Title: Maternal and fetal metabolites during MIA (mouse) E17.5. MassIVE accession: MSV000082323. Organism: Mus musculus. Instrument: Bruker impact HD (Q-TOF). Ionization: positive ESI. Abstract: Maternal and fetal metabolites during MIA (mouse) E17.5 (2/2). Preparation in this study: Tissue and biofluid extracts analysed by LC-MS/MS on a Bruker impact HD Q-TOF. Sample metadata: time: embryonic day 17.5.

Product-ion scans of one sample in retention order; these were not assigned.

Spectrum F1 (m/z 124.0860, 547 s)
116.967 3
124.086 100

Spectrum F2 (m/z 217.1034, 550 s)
125.032 9
151.941 6
153.101 8
174.960 5
217.103 100

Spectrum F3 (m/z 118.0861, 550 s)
76.951 5
118.087 100

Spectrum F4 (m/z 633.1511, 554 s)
168.020 3
213.110 4
223.067 9
301.066 4
328.131 5
349.969 3
355.070 3
358.060 7
359.029 4
371.100 7
374.079 4
378.925 5
392.089 4
471.072 6
539.274 5
574.580 4
630.207 6
633.149 100

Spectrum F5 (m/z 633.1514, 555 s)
173.076 4
223.069 4
225.064 4
227.039 3
273.167 3
285.025 7
301.063 14
346.801 4
358.080 3
362.019 5
372.094 6
373.105 9
374.113 4
394.040 4
399.196 5
412.785 4
502.334 4
633.150 100

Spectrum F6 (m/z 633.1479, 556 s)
120.088 7
228.997 11
284.034 7
301.060 14
357.057 7
359.061 7
373.100 14
374.098 9
376.098 10
447.139 11
454.886 7
493.997 7
496.295 9
597.143 6
616.327 13
618.618 10
623.357 6
633.151 100

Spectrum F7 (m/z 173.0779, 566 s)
158.982 8
159.067 5
173.077 100

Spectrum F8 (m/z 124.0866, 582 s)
115.963 4
124.086 100

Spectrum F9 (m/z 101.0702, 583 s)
90.523 12
93.043 6
98.508 8
101.070 100

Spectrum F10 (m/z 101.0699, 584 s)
89.003 15
98.006 7
101.070 100

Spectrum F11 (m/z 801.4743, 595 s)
125.000 7
183.127 7
184.074 67
187.076 9
199.129 14
204.027 7
221.116 19
358.909 7
398.175 6
405.217 12
603.360 10
627.503 8
779.491 11
780.541 15
781.499 12
798.533 7
799.675 14
801.471 100

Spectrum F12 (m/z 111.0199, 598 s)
87.003 22
87.037 6
88.004 27
89.002 25
97.008 100
97.089 14
98.003 15
100.012 20
106.014 73
106.853 10
107.012 8
109.019 68
109.083 8

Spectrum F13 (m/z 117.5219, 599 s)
75.048 63
76.933 100
94.936 35
104.937 42

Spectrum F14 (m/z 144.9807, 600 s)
85.036 15
121.966 100
122.968 6
123.968 9
129.010 7
131.946 6
131.963 6
133.039 6
142.980 7
144.982 71

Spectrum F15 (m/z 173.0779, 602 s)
130.060 10
173.079 100

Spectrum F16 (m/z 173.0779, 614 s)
113.061 10
151.939 8
173.079 100

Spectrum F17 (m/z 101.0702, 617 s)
89.003 5
98.010 11
101.069 100

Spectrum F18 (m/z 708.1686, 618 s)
226.952 15
263.059 9
284.814 10
286.009 9
300.804 8
349.267 8
357.069 10
358.069 11
366.973 9
385.775 9
393.090 9
523.356 11
552.646 8
620.569 12
652.738 8
705.593 9
706.597 20
708.166 100

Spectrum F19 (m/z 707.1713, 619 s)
82.943 11
87.008 10
184.075 10
224.068 6
226.037 11
245.104 8
302.070 7
315.876 6
366.099 9
374.094 7
446.112 8
463.698 7
519.934 13
538.026 7
570.711 11
638.545 6
692.358 7
707.165 100

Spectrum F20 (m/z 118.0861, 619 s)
104.936 11
118.087 100

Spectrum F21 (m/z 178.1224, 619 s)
91.052 8
119.046 13
138.100 8
150.065 6
153.939 6
156.048 7
171.930 11
178.125 100

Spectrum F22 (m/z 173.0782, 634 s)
109.965 5
131.063 6
132.083 15
173.078 100

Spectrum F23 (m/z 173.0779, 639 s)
130.061 12
145.098 7
145.113 5
148.944 7
173.077 100

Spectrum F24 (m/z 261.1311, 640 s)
90.965 14
203.883 5
204.061 7
227.056 7
234.157 9
256.890 10
261.130 100

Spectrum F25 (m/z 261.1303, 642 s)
80.945 15
123.055 10
148.086 16
163.102 11
184.890 15
201.139 11
202.053 11
230.049 8
233.899 6
245.152 7
254.893 8
261.133 100

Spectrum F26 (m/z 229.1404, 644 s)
90.975 23
145.955 10
155.970 8
189.088 11
189.110 10
229.137 100

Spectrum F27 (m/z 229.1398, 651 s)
125.073 16
148.086 10
159.080 10
184.884 5
186.911 13
189.116 12
197.103 6
229.139 100

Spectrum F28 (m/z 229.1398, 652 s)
137.985 7
146.088 7
155.031 14
181.969 21
184.891 12
186.979 16
200.971 11
229.140 100

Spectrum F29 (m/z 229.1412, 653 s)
119.976 9
148.085 8
149.069 8
149.101 15
150.062 11
164.959 6
181.946 7
189.113 5
202.002 9
211.131 7
229.142 100

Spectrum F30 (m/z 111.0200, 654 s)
87.008 21
88.005 31
97.011 53
100.014 29
106.015 100
109.021 14
